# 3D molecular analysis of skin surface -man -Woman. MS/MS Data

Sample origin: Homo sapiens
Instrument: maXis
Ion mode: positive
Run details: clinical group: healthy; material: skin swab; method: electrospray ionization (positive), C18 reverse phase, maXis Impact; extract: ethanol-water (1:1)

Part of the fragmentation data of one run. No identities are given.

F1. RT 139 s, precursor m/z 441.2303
104.108 98
110.070 67
167.076 95
178.060 40
225.817 11
236.161 29
241.138 91
255.035 76
267.122 51
268.098 53
270.132 75
281.101 69
309.960 100
353.191 73
397.793 18
398.369 25
403.137 60
403.825 55
415.782 71
421.139 85
439.201 58

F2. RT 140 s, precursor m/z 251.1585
92.083 9
116.126 25
131.049 80
147.082 53
170.892 40
180.070 58
191.109 69
217.143 100
221.078 56
232.083 47
235.107 78
237.021 51
249.136 67

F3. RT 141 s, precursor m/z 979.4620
315.047 9
317.075 10
318.117 7
318.796 8
365.105 12
376.204 8
408.184 7
411.112 7
471.098 8
498.655 10
501.158 100
502.163 21
503.131 7
503.172 7
504.190 10
582.302 8
677.151 8
737.210 10
740.207 9
745.224 8
783.721 8
805.295 9

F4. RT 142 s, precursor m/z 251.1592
75.069 69
82.063 94
100.987 90
101.905 88
105.061 79
117.070 71
133.105 77
146.984 77
152.033 92
162.037 87
199.092 87
208.805 79
217.070 77
217.111 79
223.098 88
232.068 83
234.080 92
236.060 90
238.021 88
249.105 100
249.143 81
251.162 98

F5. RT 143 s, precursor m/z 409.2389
146.061 82
154.093 80
204.065 71
209.076 64
241.046 50
251.119 55
268.024 80
271.059 77
276.158 62
278.159 86
291.356 100
327.186 55
335.095 32
342.178 52
349.071 73
349.123 66
360.133 48
365.135 66
391.334 66
392.224 34
402.794 96
407.216 59

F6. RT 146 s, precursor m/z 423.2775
137.060 55
147.044 100
165.068 70
175.008 63
218.173 65
240.098 87
263.133 70
270.064 93
283.039 75
289.102 55
292.079 65
302.089 88
303.121 88
339.195 55
348.223 63
357.054 77
365.143 77
375.217 63
377.089 72
382.024 75
407.147 68
409.210 87

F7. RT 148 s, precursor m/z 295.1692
103.055 26
105.065 28
114.999 27
120.079 26
121.067 36
160.135 49
166.086 26
175.090 25
180.101 64
189.108 24
200.073 25
233.237 25
235.107 100
236.105 28
245.113 28
249.121 24
251.978 23
272.095 24
277.115 24
278.133 25
293.108 24
293.241 26

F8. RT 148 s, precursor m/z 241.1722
95.090 52
101.901 63
101.929 60
127.117 51
129.065 94
132.098 100
135.082 52
161.133 78
163.077 73
170.972 52
174.993 46
197.134 76
198.113 71
200.992 52
205.049 19
208.146 92
209.107 54
215.007 52
223.140 59
226.170 59
239.115 70

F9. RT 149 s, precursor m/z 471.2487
159.076 53
180.070 39
192.150 45
213.199 35
214.967 35
230.078 37
235.101 31
245.073 49
245.147 42
269.097 37
283.110 51
289.061 41
380.043 36
409.186 33
413.270 55
449.154 32
455.249 56
456.246 38
468.708 51
469.164 100
469.249 40
469.257 55

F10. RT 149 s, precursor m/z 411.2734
121.085 16
178.078 11
180.979 8
205.240 14
208.808 5
223.089 12
300.103 13
311.026 15
345.103 11
364.941 11
368.046 6
409.186 100
409.379 6

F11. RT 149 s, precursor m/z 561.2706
123.042 59
158.079 86
251.141 59
265.103 56
279.112 54
283.177 54
295.933 60
301.104 60
301.152 54
307.042 64
309.148 62
319.187 70
333.218 79
341.243 100
342.093 54
384.178 57
387.098 79
394.687 71
453.000 75
456.259 62
514.096 62
516.174 75

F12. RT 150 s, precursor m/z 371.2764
87.969 65
133.084 95
177.108 100
210.087 47
221.128 49
244.170 48
253.021 43
254.994 41
265.164 38
283.174 44
285.287 39
312.091 64
313.978 54
323.017 41
326.186 39
327.198 65
353.423 73
366.228 65
368.910 39
369.070 50
369.220 49
369.350 44

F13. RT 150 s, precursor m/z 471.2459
209.084 54
234.095 37
236.948 43
243.126 40
251.081 43
262.778 35
274.131 47
283.123 50
283.148 35
286.785 38
305.099 40
321.984 39
329.111 35
381.084 47
390.201 42
425.102 48
425.143 37
438.284 36
455.251 100
456.259 41
463.150 39
469.170 68

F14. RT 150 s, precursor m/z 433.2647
78.917 91
139.036 49
156.081 51
207.100 77
209.096 57
211.158 67
226.808 71
227.075 57
264.196 56
283.083 66
308.994 63
313.104 71
317.096 74
327.240 66
329.184 61
342.060 80
343.128 50
372.178 100
393.996 59
396.053 49
431.118 63
431.197 59

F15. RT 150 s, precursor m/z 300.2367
113.069 40
143.101 54
162.864 45
165.109 53
169.125 44
177.028 49
190.812 54
193.140 70
195.094 45
202.935 57
205.899 66
206.145 42
234.168 50
239.237 94
244.139 43
245.045 45
256.959 46
257.244 100
259.085 55
259.254 38
274.082 47
285.132 42

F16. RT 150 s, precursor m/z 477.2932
135.054 64
206.039 59
216.932 34
225.091 64
253.091 82
263.114 91
279.133 59
280.114 75
293.125 70
293.173 41
295.129 36
297.081 77
298.114 73
356.021 57
382.044 86
401.027 59
415.020 48
416.310 55
459.709 43
470.201 100
473.205 64
475.250 57

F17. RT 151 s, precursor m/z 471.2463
101.095 32
201.060 34
217.096 50
234.077 34
239.063 36
283.110 37
283.154 50
284.156 32
309.194 30
314.229 30
338.152 32
427.095 31
427.153 42
428.132 32
429.447 30
453.246 31
455.010 43
455.247 100
456.251 32
468.189 69
469.242 36
469.381 36

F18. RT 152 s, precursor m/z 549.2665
112.077 57
137.984 46
139.036 54
145.069 60
158.019 42
164.978 49
189.043 46
271.053 56
272.115 42
279.122 56
317.947 73
342.079 61
349.123 56
362.990 54
365.146 100
366.220 54
371.223 46
503.177 46
514.286 58
527.489 55
528.354 52
531.262 50

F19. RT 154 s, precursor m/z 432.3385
98.896 7
129.960 12
133.085 7
177.110 12
181.046 7
235.098 7
239.152 7
253.005 6
265.161 8
266.150 7
283.170 8
295.112 7
309.197 8
309.992 6
323.228 6
332.100 7
353.206 7
371.235 10
401.956 6
415.253 100
416.260 22
417.266 7

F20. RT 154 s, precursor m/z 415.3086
77.002 27
121.065 28
129.108 34
133.085 30
177.109 100
199.075 28
209.055 31
214.089 38
217.149 32
221.133 30
239.155 28
280.038 33
298.066 29
303.145 33
309.179 40
319.094 36
321.141 30
322.112 26
371.230 65
374.038 30
398.135 28
413.246 30

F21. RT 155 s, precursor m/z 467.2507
120.082 60
123.053 51
153.124 66
155.071 52
177.015 48
181.054 47
195.976 73
206.966 60
232.891 53
236.155 74
277.032 68
279.119 53
283.053 48
283.147 58
295.146 62
295.183 64
305.064 47
313.093 52
350.056 68
451.178 57
465.242 66
467.245 100

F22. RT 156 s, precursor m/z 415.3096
87.961 42
133.085 81
172.062 58
177.108 73
239.103 50
239.147 57
250.081 63
260.011 43
265.132 49
265.167 42
272.207 46
291.057 64
305.133 46
309.183 100
339.133 43
359.155 46
383.141 48
385.650 48
401.122 41
413.165 43
413.200 42
413.226 56

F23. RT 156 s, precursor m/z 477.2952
98.916 50
123.044 60
166.069 56
168.995 61
173.063 50
191.111 55
209.109 100
226.278 57
230.075 48
243.080 51
245.079 54
259.078 66
290.806 49
297.108 67
318.075 55
336.138 67
392.094 56
410.120 68
415.246 71
431.114 52
457.067 59
472.815 48

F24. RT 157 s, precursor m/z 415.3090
107.051 34
121.927 36
133.087 98
161.123 42
163.064 31
173.058 37
177.116 100
198.071 36
203.037 31
219.119 33
221.133 38
225.127 34
252.082 45
259.075 28
265.125 34
265.174 30
287.099 31
327.197 34
383.067 39
397.131 37
400.211 31
413.238 30

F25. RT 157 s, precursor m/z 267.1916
119.048 21
127.076 40
128.988 35
139.071 30
139.111 30
141.073 22
144.988 28
151.109 26
163.074 34
174.995 26
179.065 20
184.058 34
187.072 22
205.118 29
209.116 24
217.055 30
221.078 24
238.027 34
247.058 30
249.161 38
265.112 33
265.140 100

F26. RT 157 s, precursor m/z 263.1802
107.045 35
123.070 11
125.092 30
145.065 47
147.109 13
160.995 40
170.117 47
171.079 53
181.129 34
185.054 39
187.072 100
191.103 30
191.142 28
203.065 43
209.153 41
245.116 34
246.124 40
249.891 33
252.139 40
261.108 55
261.136 42

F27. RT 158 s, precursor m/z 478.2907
107.049 73
127.038 60
128.020 70
133.046 92
137.059 51
161.060 60
206.059 52
207.052 54
224.080 60
233.116 100
254.124 51
260.088 56
294.138 51
295.101 51
298.111 54
299.132 62
315.124 84
329.162 65
346.184 54
393.937 61
403.993 61
433.174 62

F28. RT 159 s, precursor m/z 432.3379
133.059 7
133.082 7
166.059 8
177.109 14
205.030 8
214.069 8
221.136 7
263.095 10
265.168 13
303.183 8
309.243 10
321.120 8
346.291 8
371.240 10
380.055 8
415.253 100
416.249 23
417.258 8
417.270 10
429.418 9
430.218 11
432.342 8

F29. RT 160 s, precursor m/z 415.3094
115.042 35
133.070 42
133.089 100
158.074 39
177.132 61
179.126 50
202.108 53
221.137 70
238.064 44
253.097 35
255.061 43
265.083 50
266.069 36
272.073 46
292.142 37
297.053 40
299.112 41
327.154 42
327.208 42
357.137 35
361.059 58
369.132 42

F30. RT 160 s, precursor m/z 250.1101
96.086 80
98.991 70
118.955 77
133.974 93
143.058 100
151.077 67
155.041 69
162.105 89
164.110 59
179.878 62
182.012 66
189.150 57
191.112 67
199.137 79
205.115 74
207.783 57
214.054 57
219.148 57
228.066 84
233.088 74
248.136 69
250.108 57
